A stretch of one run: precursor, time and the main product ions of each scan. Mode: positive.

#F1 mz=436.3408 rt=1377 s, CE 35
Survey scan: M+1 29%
418.0363 : 5%
394.9175 : 6%
390.9915 : 100%
278.9487 : 6%
149.0965 : 3%

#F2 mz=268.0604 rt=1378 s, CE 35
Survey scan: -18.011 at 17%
252.1523 : 8%
250.2340 : 6%
244.9279 : 5%
226.9146 : 14%
212.0491 : 100%

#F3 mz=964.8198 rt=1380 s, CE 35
946.7330 : 100%
934.8558 : 52%

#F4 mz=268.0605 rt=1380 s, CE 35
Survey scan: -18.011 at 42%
252.1841 : 4%
249.9063 : 27%
226.9975 : 15%
212.1358 : 100%

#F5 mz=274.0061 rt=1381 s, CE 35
250.9678 : 8%
246.9636 : 6%
238.1293 : 5%
232.9355 : 100%
228.1494 : 20%
211.1740 : 5%
203.1212 : 14%
199.1904 : 6%
198.1238 : 5%
176.9807 : 7%
175.1120 : 5%
170.9705 : 5%
150.1543 : 6%
133.1053 : 6%

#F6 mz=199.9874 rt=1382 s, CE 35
182.0676 : 5%
158.8710 : 100%
112.0819 : 3%
111.0544 : 4%
98.0839 : 2%
97.0551 : 3%
82.9151 : 2%

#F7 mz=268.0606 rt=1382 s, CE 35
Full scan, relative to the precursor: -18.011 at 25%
252.2620 : 11%
249.9387 : 27%
248.1116 : 2%
239.0042 : 2%
231.1882 : 5%
226.9172 : 13%
212.1510 : 100%
156.1869 : 3%

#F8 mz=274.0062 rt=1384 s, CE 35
259.0557 : 10%
256.0939 : 19%
255.2922 : 51%
250.9774 : 20%
246.1216 : 5%
232.8958 : 100%
230.8518 : 4%
228.0622 : 9%
217.2428 : 7%
189.2203 : 7%
185.1675 : 10%
148.9622 : 5%
105.0322 : 6%
97.1043 : 5%

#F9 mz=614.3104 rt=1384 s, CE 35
596.7159 : 100%
595.9183 : 33%
578.8491 : 39%
574.2991 : 25%
572.4919 : 17%
569.7669 : 49%
569.1137 : 16%
567.5300 : 34%
299.1027 : 41%
284.9640 : 71%

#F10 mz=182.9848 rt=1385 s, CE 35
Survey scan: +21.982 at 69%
164.9748 : 2%
141.8909 : 100%

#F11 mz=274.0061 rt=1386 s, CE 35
251.8698 : 5%
250.8503 : 10%
249.8245 : 12%
242.1058 : 9%
232.9556 : 100%
231.1464 : 6%
228.1213 : 8%
217.1732 : 18%
215.0964 : 10%
203.0346 : 9%
195.1533 : 21%
178.2045 : 6%
108.9018 : 6%
104.8942 : 15%

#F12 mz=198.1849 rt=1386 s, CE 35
180.1352 : 30%
157.0068 : 28%
128.0661 : 26%
121.0826 : 50%
114.1243 : 25%
111.1479 : 33%
107.0644 : 65%
100.1231 : 34%
96.9625 : 94%
95.0705 : 52%
92.9400 : 53%
82.9709 : 100%
81.0507 : 48%
68.9484 : 51%

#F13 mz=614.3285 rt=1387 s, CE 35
599.7234 : 19%
595.8065 : 100%
586.8919 : 17%
585.4927 : 40%
581.6186 : 51%
575.4744 : 45%
573.7310 : 22%
567.9122 : 13%
548.8923 : 11%
533.5574 : 21%
522.8813 : 15%
486.8554 : 39%
485.1534 : 13%
355.0012 : 49%

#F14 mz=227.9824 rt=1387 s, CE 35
210.1969 : 6%
204.8494 : 2%
186.9084 : 100%

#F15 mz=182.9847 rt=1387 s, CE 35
164.9731 : 3%
141.8522 : 100%

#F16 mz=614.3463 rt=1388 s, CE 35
598.5167 : 14%
597.3943 : 19%
596.3994 : 80%
595.6934 : 39%
592.4638 : 61%
586.7950 : 78%
572.7687 : 23%
568.8893 : 63%
567.0361 : 45%
555.5068 : 100%
553.1052 : 31%
535.5834 : 44%
502.0865 : 20%
415.4866 : 40%

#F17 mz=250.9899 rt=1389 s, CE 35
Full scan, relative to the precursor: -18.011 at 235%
235.9779 : 5%
234.9328 : 21%
234.2885 : 8%
233.0390 : 100%
228.0040 : 7%
227.0850 : 6%
209.9749 : 34%
209.0514 : 24%
205.0470 : 8%
193.0484 : 4%
175.0405 : 27%
173.9199 : 7%
172.9986 : 5%
116.9718 : 7%

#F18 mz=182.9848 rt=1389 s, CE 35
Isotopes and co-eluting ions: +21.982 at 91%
141.8612 : 100%

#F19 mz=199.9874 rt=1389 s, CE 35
182.0675 : 4%
158.8718 : 100%
110.9713 : 5%

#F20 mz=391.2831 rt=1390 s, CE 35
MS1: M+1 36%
376.4186 : 11%
374.9623 : 4%
373.9781 : 20%
364.7128 : 5%
351.0092 : 26%
349.0190 : 5%
347.0094 : 12%
345.8282 : 22%
279.7118 : 29%
278.8391 : 26%
167.9897 : 15%
166.9760 : 19%
150.0031 : 42%
149.0241 : 100%

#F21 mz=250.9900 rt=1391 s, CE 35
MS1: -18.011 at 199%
234.9293 : 22%
234.0830 : 7%
232.9612 : 100%
227.8764 : 9%
226.8717 : 10%
223.1432 : 7%
222.1295 : 3%
210.0341 : 42%
208.9677 : 25%
180.0019 : 7%
175.0341 : 15%
167.2112 : 5%
149.1930 : 3%
136.9313 : 5%

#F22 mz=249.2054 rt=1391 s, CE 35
231.0913 : 22%
221.0759 : 4%
208.8449 : 3%
207.9310 : 3%
205.0395 : 2%
203.0464 : 3%
193.1310 : 4%
174.9969 : 9%
172.9609 : 100%
158.9803 : 3%
133.0858 : 3%
116.9862 : 6%
114.9569 : 27%
101.0607 : 3%

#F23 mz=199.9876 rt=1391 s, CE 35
182.0468 : 4%
158.9411 : 100%
112.1268 : 3%
97.0639 : 2%

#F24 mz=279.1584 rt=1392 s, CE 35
263.9901 : 2%
263.2926 : 3%
260.9220 : 28%
237.9588 : 43%
233.1047 : 4%
221.0979 : 8%
204.8960 : 100%
201.1094 : 3%
179.1333 : 3%
166.9664 : 23%
149.0746 : 38%

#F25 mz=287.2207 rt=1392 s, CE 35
271.0784 : 21%
270.1867 : 16%
269.0677 : 100%
268.1948 : 42%
247.1155 : 10%
245.9467 : 41%
245.2026 : 20%
231.2556 : 13%
225.0675 : 51%
223.0959 : 16%
217.2346 : 12%
189.1299 : 15%
186.9582 : 21%
125.0133 : 15%

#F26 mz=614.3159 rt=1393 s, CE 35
602.3900 : 40%
597.1657 : 100%
596.2856 : 16%
595.6354 : 84%
592.2753 : 26%
572.5905 : 39%
570.8574 : 59%
566.8165 : 19%
485.1208 : 24%
479.4323 : 22%
356.9478 : 30%
300.0480 : 42%

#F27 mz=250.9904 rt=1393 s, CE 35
234.9796 : 12%
233.9902 : 3%
232.9527 : 100%
228.0516 : 10%
227.0566 : 9%
210.0319 : 42%
208.9496 : 33%
193.0002 : 3%
180.9700 : 4%
179.9279 : 5%
174.7939 : 22%
172.8823 : 4%
136.0667 : 9%
117.0420 : 4%

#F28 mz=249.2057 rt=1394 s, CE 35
233.9196 : 2%
232.8615 : 4%
231.0763 : 25%
225.9619 : 3%
221.2009 : 5%
208.7838 : 5%
207.9955 : 6%
203.0264 : 9%
193.1836 : 7%
174.9964 : 8%
173.0741 : 100%
116.9193 : 10%
114.9620 : 46%
101.1013 : 7%

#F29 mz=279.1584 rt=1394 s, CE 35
262.9789 : 5%
261.0309 : 24%
258.7115 : 3%
255.8156 : 9%
255.2002 : 3%
243.2151 : 3%
237.8978 : 83%
236.8238 : 8%
232.9841 : 5%
222.9717 : 3%
205.0494 : 100%
201.0979 : 6%
167.0345 : 24%
149.0098 : 37%

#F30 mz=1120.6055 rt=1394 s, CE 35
1092.8010 : 46%
1046.0892 : 68%
891.6288 : 40%
878.4926 : 74%
868.1820 : 99%
514.0504 : 100%

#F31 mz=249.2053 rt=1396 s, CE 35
232.8164 : 3%
231.0566 : 24%
220.9227 : 5%
208.0051 : 10%
205.1917 : 2%
203.0713 : 3%
193.0855 : 7%
174.9489 : 8%
173.0171 : 100%
161.1564 : 4%
132.9892 : 5%
117.0618 : 15%
115.0338 : 19%
101.0783 : 2%

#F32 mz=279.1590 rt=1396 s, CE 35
264.1091 : 3%
260.7898 : 22%
241.0438 : 3%
237.8313 : 55%
221.1366 : 5%
207.0516 : 2%
205.0278 : 100%
190.1343 : 3%
167.0045 : 31%
148.9344 : 40%

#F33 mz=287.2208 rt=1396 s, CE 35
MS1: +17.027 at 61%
272.9963 : 20%
270.9156 : 100%
260.7765 : 8%
259.1347 : 9%
246.0194 : 19%
245.2591 : 23%
224.9476 : 18%
223.0040 : 14%
205.0858 : 9%
203.1290 : 11%
198.9671 : 19%
197.2398 : 8%
187.2119 : 12%
124.8717 : 8%

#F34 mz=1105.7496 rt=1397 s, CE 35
1087.4441 : 100%
1059.5872 : 34%
621.6510 : 24%

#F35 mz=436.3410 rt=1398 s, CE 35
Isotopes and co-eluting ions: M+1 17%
418.8806 : 4%
418.0143 : 3%
395.0751 : 2%
392.8091 : 2%
391.1255 : 100%
378.3927 : 3%
149.0641 : 7%

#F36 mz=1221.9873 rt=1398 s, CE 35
1091.1870 : 6%
1090.1838 : 100%
1070.4277 : 6%
990.1700 : 34%
978.2097 : 16%
971.3894 : 3%
970.1395 : 4%
889.9958 : 9%
878.1611 : 26%
870.3628 : 3%
846.2323 : 3%
778.3202 : 3%
776.0938 : 3%
766.0773 : 11%

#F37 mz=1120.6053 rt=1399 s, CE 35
1105.3273 : 64%
1103.4406 : 95%
1090.5952 : 100%
1067.8116 : 89%
990.0134 : 50%
858.2294 : 32%
322.0053 : 30%

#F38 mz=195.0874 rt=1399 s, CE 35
178.9132 : 4%
176.9397 : 62%
163.0405 : 4%
152.9683 : 3%
151.0679 : 7%
148.8797 : 2%
138.0400 : 100%
133.1010 : 5%
110.0381 : 5%
88.9958 : 4%

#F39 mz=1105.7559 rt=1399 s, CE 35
764.3357 : 100%

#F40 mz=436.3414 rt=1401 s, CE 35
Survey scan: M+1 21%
427.5088 : 3%
417.8685 : 5%
416.0041 : 3%
404.3321 : 3%
394.7821 : 3%
391.0364 : 100%
346.4008 : 2%
260.3178 : 3%
149.0490 : 2%

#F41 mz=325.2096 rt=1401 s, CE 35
269.1800 : 100%
268.1592 : 66%
212.1645 : 2%

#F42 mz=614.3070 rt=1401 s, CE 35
597.6650 : 31%
595.7864 : 100%
588.9600 : 34%
580.1481 : 24%
577.6874 : 62%
572.8990 : 19%
568.7438 : 31%
550.3715 : 31%
470.3982 : 71%

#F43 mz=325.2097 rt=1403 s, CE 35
269.2405 : 100%
268.1467 : 36%
213.0317 : 2%
212.0927 : 3%

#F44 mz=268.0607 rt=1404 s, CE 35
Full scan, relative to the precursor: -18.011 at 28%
253.3051 : 4%
252.0015 : 3%
249.8909 : 16%
226.8181 : 9%
224.9764 : 2%
223.1713 : 2%
212.0320 : 100%

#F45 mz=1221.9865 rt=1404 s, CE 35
1091.1726 : 6%
1090.1034 : 100%
991.0747 : 4%
990.1447 : 66%
979.3466 : 3%
978.2446 : 32%
958.1439 : 6%
890.0411 : 14%
878.2743 : 19%
866.2426 : 3%
778.1384 : 14%
766.0009 : 11%
666.2787 : 3%
512.9243 : 3%

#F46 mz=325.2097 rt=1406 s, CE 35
307.1017 : 2%
269.1830 : 100%
268.1510 : 54%
213.0872 : 3%
212.0833 : 3%

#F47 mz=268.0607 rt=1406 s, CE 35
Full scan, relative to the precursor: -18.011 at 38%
249.8569 : 23%
226.9818 : 11%
212.1000 : 100%
184.1267 : 3%
149.0935 : 3%

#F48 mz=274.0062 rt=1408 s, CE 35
256.7145 : 13%
255.9947 : 58%
255.1761 : 45%
232.9410 : 100%
231.9017 : 17%
231.1264 : 7%
228.2307 : 8%
216.0833 : 9%
213.0729 : 10%
203.2093 : 18%
185.1898 : 8%
163.0282 : 9%
149.1713 : 6%
144.1007 : 6%

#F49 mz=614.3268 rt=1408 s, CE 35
599.2322 : 63%
598.5897 : 18%
597.7880 : 41%
595.9432 : 33%
588.1200 : 19%
585.4324 : 100%
578.9699 : 51%
572.6635 : 86%
561.0394 : 34%
558.7411 : 25%
212.0959 : 46%

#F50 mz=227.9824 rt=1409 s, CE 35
210.0551 : 8%
209.1887 : 2%
200.1936 : 2%
186.8960 : 100%

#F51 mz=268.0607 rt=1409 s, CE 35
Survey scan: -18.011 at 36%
259.2684 : 6%
253.0296 : 3%
252.3021 : 4%
251.2277 : 3%
249.8337 : 24%
244.7898 : 4%
240.1737 : 6%
226.9511 : 15%
226.1065 : 2%
212.1384 : 100%
209.9961 : 2%
81.0111 : 4%

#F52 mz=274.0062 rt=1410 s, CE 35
257.0047 : 26%
256.0969 : 59%
251.0090 : 21%
246.1281 : 9%
242.9555 : 7%
232.8271 : 100%
231.1290 : 18%
229.9777 : 5%
228.0439 : 5%
218.2209 : 4%
175.0613 : 9%
146.9444 : 17%
106.8861 : 4%
80.9584 : 4%

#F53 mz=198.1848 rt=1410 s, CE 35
180.0353 : 32%
156.9850 : 38%
125.0942 : 30%
121.0285 : 47%
114.0500 : 29%
110.9831 : 30%
107.0845 : 50%
99.9890 : 33%
96.9963 : 86%
95.0684 : 49%
93.0183 : 47%
83.0256 : 100%
81.0534 : 54%
69.0105 : 49%

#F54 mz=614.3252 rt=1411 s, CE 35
599.7864 : 24%
597.1758 : 41%
595.6868 : 52%
594.2895 : 19%
588.9349 : 46%
586.7620 : 100%
573.0076 : 38%
570.4111 : 36%
567.8035 : 19%
560.7800 : 56%
549.7444 : 31%
539.9145 : 13%
505.8430 : 61%
423.3179 : 25%

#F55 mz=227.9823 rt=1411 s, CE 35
209.9433 : 8%
186.9427 : 100%

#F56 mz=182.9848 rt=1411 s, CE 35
141.8595 : 100%

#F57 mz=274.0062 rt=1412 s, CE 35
256.1442 : 67%
255.3074 : 26%
253.0023 : 8%
250.7536 : 44%
244.9966 : 19%
232.9923 : 100%
229.0202 : 11%
227.1496 : 14%
217.0956 : 18%
200.9628 : 11%
170.8944 : 10%
162.9793 : 8%
147.0358 : 8%
106.8893 : 8%

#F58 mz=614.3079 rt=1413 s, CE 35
611.8174 : 46%
597.0515 : 40%
595.9316 : 100%
586.9050 : 15%
586.1085 : 37%
582.3593 : 67%
578.1034 : 14%
577.0249 : 10%
573.1045 : 53%
570.2580 : 35%
567.8539 : 59%
551.5751 : 26%
498.3737 : 29%
297.7353 : 13%

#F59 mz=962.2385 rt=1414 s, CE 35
947.7958 : 9%
940.1097 : 83%
936.4210 : 22%
915.4135 : 33%
833.7812 : 100%

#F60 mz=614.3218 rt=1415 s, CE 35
598.9228 : 21%
595.8634 : 60%
585.6568 : 100%
577.8135 : 56%
572.4238 : 83%
570.0692 : 22%
568.9123 : 13%
567.7121 : 34%
550.1443 : 10%
517.9047 : 37%
486.0397 : 12%
423.2023 : 12%
378.2023 : 14%
285.3556 : 12%

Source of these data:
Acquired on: LTQ-FT (Thermo Fisher Scientific)
Sample: a blank or control run
Project: LC-MS analysis of parsley
